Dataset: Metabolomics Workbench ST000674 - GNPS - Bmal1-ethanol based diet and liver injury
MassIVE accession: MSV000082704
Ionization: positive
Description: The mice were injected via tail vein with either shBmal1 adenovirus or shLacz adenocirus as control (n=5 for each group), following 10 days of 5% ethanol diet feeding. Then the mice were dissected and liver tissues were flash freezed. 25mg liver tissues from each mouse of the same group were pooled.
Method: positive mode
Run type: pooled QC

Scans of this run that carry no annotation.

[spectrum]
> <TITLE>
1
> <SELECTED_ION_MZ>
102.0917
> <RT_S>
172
ProductMz  I (%)
58.0689  9
60.0486  100
60.0846  20
74.0985  7
102.0936  84

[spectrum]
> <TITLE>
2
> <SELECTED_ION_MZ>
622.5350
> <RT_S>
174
ProductMz  I (%)
184.0714  100
340.2567  37
341.2519  34
459.2090  21
506.2832  28
559.4644  27
559.4837  24
562.2410  23
562.3406  18
577.4764  21

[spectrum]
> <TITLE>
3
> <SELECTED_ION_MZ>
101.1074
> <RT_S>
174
ProductMz  I (%)
59.0630  59
60.0480  1
84.0901  8
101.1097  100

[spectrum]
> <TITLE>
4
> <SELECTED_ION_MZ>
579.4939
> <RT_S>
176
ProductMz  I (%)
59.0628  21
119.0825  37
279.2286  18
379.2788  14
414.1829  18
533.2584  29
534.2818  100
543.4682  17
561.4712  39
561.4918  70

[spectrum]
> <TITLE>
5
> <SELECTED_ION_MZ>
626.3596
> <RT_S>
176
ProductMz  I (%)
88.1140  22
167.0698  4
433.3682  10
433.3969  2
539.2396  2
609.3954  11
609.4199  1
626.3616  100

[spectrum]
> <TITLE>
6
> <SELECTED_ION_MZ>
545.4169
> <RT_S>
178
ProductMz  I (%)
165.0329  3
183.0415  14
229.0022  33
379.1070  11
435.1683  100
485.2687  2
545.4153  38

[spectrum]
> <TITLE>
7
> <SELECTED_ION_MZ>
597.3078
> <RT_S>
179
ProductMz  I (%)
59.0646  20
165.0912  12
299.2611  14
319.2227  21
455.1345  100
537.2722  22
537.2978  33
544.3729  29
562.4866  49
579.4536  27

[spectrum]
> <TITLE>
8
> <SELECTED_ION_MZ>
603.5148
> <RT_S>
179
ProductMz  I (%)
305.2585  1
323.2794  23
435.1608  5
435.1763  1
543.3739  3
545.2838  1
585.4401  1
585.4743  3
586.3403  2
603.5074  100

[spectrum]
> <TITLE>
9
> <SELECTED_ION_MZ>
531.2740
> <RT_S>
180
ProductMz  I (%)
119.0856  55
133.0650  11
235.1455  5
243.1019  2
261.1065  2
263.1291  10
307.1167  4
397.1979  11
411.1784  7
531.2741  100

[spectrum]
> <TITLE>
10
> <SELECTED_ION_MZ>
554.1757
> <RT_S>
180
ProductMz  I (%)
207.0344  11
223.0629  28
266.9986  28
281.0502  26
297.0825  13
355.0685  85
371.1016  100
420.1933  15
537.1517  14
554.1749  28

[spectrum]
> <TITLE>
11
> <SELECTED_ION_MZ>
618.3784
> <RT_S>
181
ProductMz  I (%)
88.1136  35
161.1336  3
337.2345  6
338.2542  2
435.1745  7
531.2570  3
531.2825  3
559.1720  3
573.3189  8
618.3743  100

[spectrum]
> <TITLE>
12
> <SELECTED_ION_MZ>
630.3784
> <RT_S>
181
ProductMz  I (%)
100.1138  12
119.0858  9
133.0660  3
263.1259  3
307.1156  3
397.2061  5
411.1755  5
531.2745  41
598.4511  3
630.3853  100
